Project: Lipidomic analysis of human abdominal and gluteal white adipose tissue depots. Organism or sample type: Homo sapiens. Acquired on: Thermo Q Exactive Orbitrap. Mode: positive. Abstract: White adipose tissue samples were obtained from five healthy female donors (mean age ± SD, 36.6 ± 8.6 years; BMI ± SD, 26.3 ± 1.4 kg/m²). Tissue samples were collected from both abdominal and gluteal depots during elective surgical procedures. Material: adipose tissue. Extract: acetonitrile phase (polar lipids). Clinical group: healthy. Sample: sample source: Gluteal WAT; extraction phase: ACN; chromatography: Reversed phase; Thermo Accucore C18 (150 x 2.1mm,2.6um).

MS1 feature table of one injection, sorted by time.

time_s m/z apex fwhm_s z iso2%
1274 867.7439 5.2e5 19 1 18
1279 329.3615 5.3e4 30 - -
1282 341.2328 6.1e4 46 - -
1282 255.1960 4.8e4 32 - -
1282 390.3225 4.7e4 19 - -
1284 841.7274 3.9e5 27 1 19
1284 489.8771 5.1e4 27 - -
1287 836.7717 3.9e5 46 1 -
1287 1174.8328 1.7e5 11 2 -
1287 356.3894 6.0e4 56 - -
1287 426.2191 5.5e4 46 - -
1287 604.7914 5.1e4 14 - -
1287 497.8321 4.9e4 22 - -
1287 536.8038 4.8e4 38 - -
1287 298.2462 4.5e4 32 - -
1290 672.5271 5.5e4 86 - -
1292 468.8160 5.1e4 11 - -
1292 436.8586 4.7e4 19 - -
1295 930.8491 3.2e5 13 1 -
1295 274.8818 5.8e4 19 - -
1295 396.9077 5.5e4 204 - -
1295 402.3585 5.2e4 56 - -
1295 862.7502 4.8e4 16 - -
1298 810.7554 4.3e5 19 1 18
1298 815.7111 3.8e5 43 1 -
1298 928.8344 2.0e5 19 1 -
1298 933.7900 1.8e5 19 1 -
1298 363.1723 5.6e4 56 - -
1300 261.0930 5.5e4 91 - -
1300 319.2252 4.8e4 16 - -
1303 391.3420 4.8e4 29 - -
1303 263.0820 4.6e4 38 - -
1306 905.8333 4.4e5 24 - -
1306 949.7458 1.7e5 13 - -
1306 577.5201 7.9e4 24 - -
1306 648.4635 6.0e4 29 - -
1306 542.9288 6.0e4 32 - -
1306 295.2126 5.8e4 195 - -
1306 714.4705 5.6e4 19 - -
1306 820.7402 5.2e4 27 - -
1306 528.9134 4.9e4 48 - -
1308 306.2433 7.8e4 920 - -
1308 448.3517 6.2e4 53 - -
1308 476.3309 5.9e4 35 - -
1308 566.5716 5.9e4 312 - -
1308 550.2187 5.4e4 19 - -
1308 746.5650 5.2e4 35 - -
1311 502.4114 6.3e4 177 - -
1311 703.8689 6.0e4 19 - -
1311 359.8594 5.4e4 61 - -
1311 313.0978 4.8e4 56 - -
1314 855.8300 6.9e4 546 - -
1314 269.1753 4.8e4 24 - -
1316 871.7164 3.9e5 13 1 22
1316 504.3215 4.8e4 56 - -
1319 312.2535 5.4e4 94 - -
1322 258.1366 6.3e4 102 - -
1322 337.2166 5.7e4 102 - -
1322 582.8637 5.7e4 171 - -
1322 457.2760 5.6e4 360 - -
1322 358.3686 5.3e4 48 - -
1324 298.2463 5.0e4 184 - -
1324 255.9786 4.5e4 91 - -
1327 536.8038 5.4e4 37 - -
1327 450.3588 4.9e4 88 - -
1330 864.8036 1.5e5 43 - -
1330 845.8014 7.8e4 433 - -
1330 532.8829 5.0e4 43 - -
1330 787.6725 4.6e4 37 - -
1330 325.2005 4.6e4 75 - -
1332 845.7015 8.9e4 13 - -
1332 714.4707 5.4e4 147 - -
1332 303.1585 5.0e4 62 - -
1335 300.2175 4.8e4 21 - -
1335 846.4866 4.6e4 21 - -
1335 627.2381 4.6e4 19 - -
1335 820.7798 4.4e4 29 - -
1338 890.8193 1.9e5 16 1 -
1338 895.7751 1.8e5 16 - -
1338 571.4293 6.0e4 61 - -
1338 270.3162 5.8e4 80 - -
1338 837.7376 5.6e4 35 - -
1338 906.7758 5.1e4 24 - -
1338 307.1905 4.9e4 72 - -
1338 264.9290 4.5e4 32 - -
1338 391.3423 4.4e4 21 - -
1340 613.5613 5.5e4 53 - -
1340 760.5845 4.8e4 32 - -
1340 303.2901 4.8e4 35 - -
1340 657.5873 4.5e4 27 - -
1343 838.7878 1.3e5 48 1 -
1343 843.7432 1.1e5 48 1 -
1343 274.8818 4.4e4 24 - -
1346 862.7520 5.0e4 110 - -
1346 341.2690 4.5e4 27 - -
1346 606.7886 4.1e4 38 - -
1348 869.7584 1.2e5 37 1 -
1348 865.8057 8.8e4 45 - -
1348 481.2852 4.9e4 21 - -
1351 935.8066 1.7e5 13 - -
1351 930.8507 1.6e5 16 1 -
1351 356.3895 5.0e4 29 - -
1351 453.1670 4.9e4 59 - -
1351 554.4638 4.3e4 38 - -
1351 454.8667 4.3e4 16 - -
1354 436.8586 5.3e4 24 - -
1354 415.1067 4.9e4 59 - -
1356 703.8683 5.0e4 35 - -
1356 518.4338 4.7e4 14 - -
1356 565.8198 4.6e4 32 - -
1365 633.8078 5.0e4 30 - -
1365 479.1076 4.5e4 56 - -
1367 925.7634 1.7e5 14 1 -
1367 516.3914 5.1e4 48 - -
1367 352.9850 4.5e4 40 - -
1367 272.2227 4.3e4 30 - -
1370 797.7442 4.2e4 19 - -
1373 489.8772 5.8e4 261 - -
1375 648.4642 5.9e4 56 - -
1375 313.0979 5.6e4 70 - -
1375 601.4726 5.4e4 78 - -
1375 356.3894 5.2e4 51 - -
1375 852.7321 4.9e4 21 - -
1375 402.3585 4.7e4 32 - -
1375 672.7785 4.5e4 16 - -
1375 577.5197 4.4e4 27 - -
1378 481.2852 5.4e4 83 - -
1378 281.2118 4.7e4 21 - -
1378 464.9126 4.3e4 13 - -
1381 899.7478 1.0e5 13 - -
1381 974.8147 5.9e4 123 - -
1381 416.3549 5.1e4 78 - -
1381 913.7883 4.5e4 21 - -
1381 311.2951 3.9e4 38 - -
1383 830.8081 4.9e4 43 - -
1383 300.2177 4.9e4 38 - -
1383 271.1160 4.3e4 11 - -
1386 585.4775 5.4e4 43 - -
1386 267.2325 4.8e4 48 - -
1389 417.3017 5.8e4 21 - -
1389 571.4296 5.0e4 16 - -
1389 638.3102 4.9e4 32 - -
1389 532.8829 4.7e4 56 - -
1389 415.2122 4.0e4 21 - -
1391 507.1392 9.2e4 850 - -
1391 330.2644 7.0e4 496 - -
1391 336.2389 5.0e4 43 - -
1391 923.8136 4.6e4 27 - -
1394 670.5634 5.5e4 123 - -
1394 329.3614 4.9e4 72 - -
1397 852.8025 2.6e5 19 1 20
1397 857.7587 1.9e5 19 1 -
1397 504.3214 4.8e4 21 - -
1397 615.4583 4.6e4 30 - -
1405 358.3686 5.0e4 93 - -
1407 409.3729 4.7e4 38 - -
1407 907.7796 4.4e4 11 - -
1407 906.7757 4.3e4 16 - -
1410 335.2566 5.0e4 75 - -
1410 326.2335 4.8e4 22 - -
1410 684.6145 4.6e4 24 - -
1410 436.8725 4.4e4 45 - -
1413 303.2900 5.3e4 88 - -
1413 352.9845 4.6e4 16 - -
1413 341.2687 4.6e4 35 - -
1415 554.4632 4.7e4 35 - -
1415 852.7322 4.4e4 19 - -
1415 674.7755 4.3e4 32 - -
1418 450.3588 4.9e4 75 - -
1421 304.2490 4.1e4 16 - -
1423 932.8670 7.2e4 13 - -
1423 937.8207 6.6e4 11 - -
1423 528.9134 6.4e4 83 - -
1423 794.7246 5.0e4 29 - -
1423 350.0642 4.6e4 27 - -
1426 557.8644 6.1e4 192 - -
1426 613.5612 5.6e4 102 - -
1426 974.8144 5.3e4 59 - -
1426 372.1670 5.2e4 40 - -
1426 409.2728 4.1e4 21 - -
1429 311.1274 4.5e4 37 - -
1431 886.7683 5.0e4 19 - -
1434 454.8667 6.0e4 32 - -
1434 638.3104 5.6e4 43 - -
1434 531.4094 5.5e4 61 - -
1434 797.7435 4.5e4 24 - -
1434 683.6032 4.2e4 21 - -
1439 911.8054 1.4e5 13 1 -
1439 906.8507 1.3e5 13 1 -
1439 269.1752 6.8e4 91 - -
1439 615.5803 4.5e4 69 - -
1439 761.2218 4.4e4 19 - -
1439 657.5869 4.2e4 11 - -
1442 432.9194 5.7e4 193 - -
1442 300.2175 5.2e4 96 - -
1442 627.2376 4.7e4 53 - -
1442 261.0929 4.3e4 32 - -
1445 436.8589 4.5e4 43 - -
1445 325.2009 4.1e4 19 - -
1447 504.3213 4.9e4 80 - -
